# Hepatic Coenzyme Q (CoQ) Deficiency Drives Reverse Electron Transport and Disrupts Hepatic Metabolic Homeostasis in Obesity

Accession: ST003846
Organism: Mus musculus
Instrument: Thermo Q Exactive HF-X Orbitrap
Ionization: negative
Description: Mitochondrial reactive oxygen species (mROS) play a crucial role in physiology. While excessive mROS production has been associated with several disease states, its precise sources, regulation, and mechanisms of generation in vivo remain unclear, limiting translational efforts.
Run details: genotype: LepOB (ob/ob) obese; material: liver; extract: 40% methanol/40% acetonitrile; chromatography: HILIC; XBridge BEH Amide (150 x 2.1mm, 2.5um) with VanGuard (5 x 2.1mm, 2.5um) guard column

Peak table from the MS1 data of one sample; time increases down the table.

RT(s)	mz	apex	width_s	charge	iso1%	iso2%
438	553.105	1.4e4	8	-	-	-
438	194.902	1.4e4	22	-	-	-
438	168.912	1.4e4	7	-	-	-
438	413.053	1.3e4	12	-	-	-
438	195.200	1.2e4	22	-	-	-
438	301.835	1.2e4	6	-	-	-
439	71.014	1.2e5	13	-	-	-
439	129.019	7.8e4	17	-	-	-
439	244.958	7.4e4	13	-	-	-
439	212.902	2.2e4	7	-	-	-
439	224.804	2.1e4	35	-	-	-
439	142.979	2.0e4	28	-	-	-
439	216.796	1.9e4	14	-	-	-
439	334.778	1.6e4	41	-	-	-
439	388.987	1.3e4	16	-	-	-
439	463.041	1.2e4	12	-	-	-
440	229.044	7.4e4	17	-	-	-
440	331.050	4.2e4	16	-	-	-
440	212.800	2.8e4	13	-	-	-
440	180.935	2.8e4	27	-	-	-
440	371.043	2.6e4	12	-	-	-
440	246.956	2.2e4	16	-	-	-
440	268.851	1.8e4	32	-	-	-
440	226.801	1.6e4	21	-	-	-
440	288.982	1.5e4	14	-	-	-
442	114.902	1.2e5	40	-	-	-
442	273.008	1.1e5	17	-	-	-
442	260.952	7.4e4	62	-	-	-
442	289.039	7.1e4	16	-	-	-
442	313.001	3.9e4	11	-	-	-
442	198.990	3.7e4	34	-	-	-
442	355.011	3.7e4	18	-	-	-
442	203.854	2.9e4	61	-	-	-
442	214.798	2.7e4	13	-	-	-
442	397.070	2.5e4	13	-	-	-
442	258.957	2.2e4	11	-	-	-
442	365.026	2.1e4	13	-	-	-
442	348.994	2.1e4	16	-	-	-
442	395.004	2.1e4	8	-	-	-
442	135.929	2.0e4	16	-	-	-
442	437.014	1.8e4	7	-	-	-
442	163.908	1.6e4	42	-	-	-
442	189.088	1.5e4	9	-	-	-
442	184.919	1.4e4	43	-	-	-
442	132.840	1.4e4	33	-	-	-
443	204.971	1.1e5	8	-	-	-
443	182.922	2.1e4	18	-	-	-
443	378.972	1.8e4	14	-	-	-
443	586.096	1.8e4	7	-	-	-
443	135.093	1.7e4	84	-	-	-
446	187.061	1.6e4	20	-	-	-
446	325.125	1.2e4	17	-	-	-
447	402.165	8.0e4	8	-	-	-
447	145.051	7.3e4	25	-	-	-
447	339.058	2.2e4	7	-	-	-
449	192.989	1.2e5	8	-	-	-
449	398.120	9.5e4	7	-	-	-
449	152.996	9.0e4	7	-	-	-
449	272.086	7.0e4	7	-	-	-
449	256.096	5.4e4	7	-	-	-
449	197.022	5.3e4	8	-	-	-
449	274.991	4.9e4	8	-	-	-
449	127.897	4.6e4	88	-	-	-
449	78.959	3.8e4	8	-	-	-
449	256.981	3.2e4	8	-	-	-
449	293.176	3.1e4	85	-	-	-
449	474.106	3.0e4	7	-	-	-
449	400.099	2.9e4	8	-	-	-
449	338.099	2.8e4	7	-	-	-
449	195.002	2.8e4	7	-	-	-
449	279.025	2.8e4	5	-	-	-
449	219.004	2.4e4	8	-	-	-
449	340.078	2.3e4	5	-	-	-
449	198.897	2.2e4	15	-	-	-
449	159.066	2.2e4	52	-	-	-
449	446.042	1.8e4	7	-	-	-
449	214.971	1.7e4	8	-	-	-
449	422.081	1.7e4	7	-	-	-
449	292.950	1.5e4	7	-	-	-
449	194.952	1.4e4	7	-	-	-
449	207.004	1.4e4	5	-	-	-
449	221.031	1.2e4	33	-	-	-
450	99.972	1.2e5	72	1	9	-
450	78.966	8.6e4	32	-	-	-
450	245.114	7.7e4	8	-	-	-
450	335.075	3.7e4	8	-	-	-
450	141.048	3.5e4	21	-	-	-
450	195.101	3.0e4	8	-	-	-
450	333.059	2.9e4	11	-	-	-
450	200.893	2.6e4	32	-	-	-
450	305.064	2.5e4	11	-	-	-
450	159.870	2.0e4	32	-	-	-
450	159.030	1.9e4	10	-	-	-
450	202.946	1.7e4	16	-	-	-
450	504.084	1.6e4	7	-	-	-
450	175.061	1.5e4	15	-	-	-
450	270.850	1.3e4	32	-	-	-
450	296.973	1.2e4	5	-	-	-
450	216.924	1.2e4	28	-	-	-
451	200.986	6.2e4	62	-	-	-
451	276.875	4.6e4	32	-	-	-
451	207.015	4.5e4	9	-	-	-
451	201.934	1.9e4	11	-	-	-
453	577.689	4.0e4	10	2	52	-
453	144.028	3.6e4	12	-	-	-
453	278.001	3.6e4	8	-	-	-
453	231.060	3.2e4	8	-	-	-
453	228.997	2.8e4	11	-	-	-
453	189.013	2.6e4	9	-	-	-
453	161.057	2.5e4	11	-	-	-
453	157.012	2.1e4	12	-	-	-
453	254.927	2.0e4	17	-	-	-
453	267.072	2.0e4	9	-	-	-
453	273.891	1.6e4	17	-	-	-
453	72.009	1.5e4	11	-	-	-
453	240.916	1.5e4	27	-	-	-
453	173.046	1.4e4	50	-	-	-
454	186.039	8.6e4	11	-	-	-
454	312.898	4.8e4	24	-	-	-
454	85.008	1.7e4	54	-	-	-
455	188.018	1.7e4	11	-	-	-
457	188.940	1.0e5	47	-	-	-
457	232.925	8.2e4	53	-	-	-
457	175.953	2.8e4	35	-	-	-
457	260.071	2.3e4	7	-	-	-
457	208.020	1.6e4	14	-	-	-
457	354.852	1.5e4	22	-	-	-
457	343.125	1.5e4	4	-	-	-
457	157.943	1.2e4	41	-	-	-
458	294.904	3.7e4	43	-	-	-
458	510.935	1.2e4	9	-	-	-
460	78.966	5.8e4	9	-	-	-
461	270.943	1.2e5	46	-	-	-
461	228.932	8.2e4	44	-	-	-
461	198.954	3.3e4	47	-	-	-
461	334.896	2.7e4	13	-	-	-
461	182.989	2.2e4	59	-	-	-
461	204.913	2.0e4	22	-	-	-
461	182.013	1.3e4	52	-	-	-
463	173.958	9.5e4	54	-	-	-
463	176.984	7.8e4	93	-	-	-
463	310.935	6.3e4	17	-	-	-
463	147.020	5.6e4	360	-	-	-
463	317.922	4.9e4	21	1	19	47
463	301.907	3.8e4	18	-	-	-
463	181.917	3.5e4	41	-	-	-
463	236.879	3.4e4	88	-	-	-
463	238.878	3.4e4	54	-	-	-
463	278.013	2.8e4	15	-	-	-
463	140.987	2.5e4	13	-	-	-
463	299.912	2.3e4	22	-	-	-
463	239.945	2.2e4	20	-	-	-
463	146.966	2.0e4	15	-	-	-
463	273.886	1.8e4	23	-	-	-
463	140.956	1.6e4	45	-	-	-
463	214.833	1.6e4	83	-	-	-
463	210.038	1.6e4	10	-	-	-
463	235.954	1.5e4	11	-	-	-
463	377.856	1.5e4	17	-	-	-
464	315.893	1.6e4	30	-	-	-
465	318.034	9.2e4	8	-	-	-
465	144.067	3.1e4	14	-	-	-
465	556.165	2.9e4	6	-	-	-
465	78.959	2.6e4	9	-	-	-
465	372.038	2.5e4	6	-	-	-
465	423.998	2.2e4	7	-	-	-
465	312.017	2.2e4	8	-	-	-
465	394.020	1.9e4	6	-	-	-
465	338.930	1.4e4	14	-	-	-
465	276.023	1.2e4	6	-	-	-
465	148.907	1.2e4	66	-	-	-
467	378.055	6.0e4	8	-	-	-
467	101.024	4.1e4	29	-	-	-
467	341.995	3.3e4	8	-	-	-
467	535.151	3.2e4	9	-	-	-
467	358.026	3.2e4	7	-	-	-
467	451.087	3.0e4	6	-	-	-
467	430.073	2.9e4	6	-	-	-
467	140.986	2.8e4	6	-	-	-
467	215.017	2.8e4	11	-	-	-
467	376.136	2.6e4	10	-	-	-
467	400.037	2.3e4	6	-	-	-
467	170.046	1.9e4	17	-	-	-
467	140.012	1.9e4	6	-	-	-
467	408.091	1.4e4	6	-	-	-
467	476.023	1.3e4	6	-	-	-
468	117.042	2.7e4	7	-	-	-
468	409.060	1.5e4	8	-	-	-
468	215.046	1.4e4	6	-	-	-
470	275.038	8.2e4	12	-	-	-
470	175.025	7.7e4	14	-	-	-
470	85.030	5.4e4	69	-	-	-
470	117.042	4.8e4	14	-	-	-
470	154.996	4.4e4	12	-	-	-
470	72.993	3.9e4	15	-	-	-
470	163.025	3.1e4	14	-	-	-
470	117.089	2.1e4	7	-	-	-
470	193.084	1.8e4	12	-	-	-
470	221.067	1.6e4	40	-	-	-
470	182.922	1.5e4	22	-	-	-
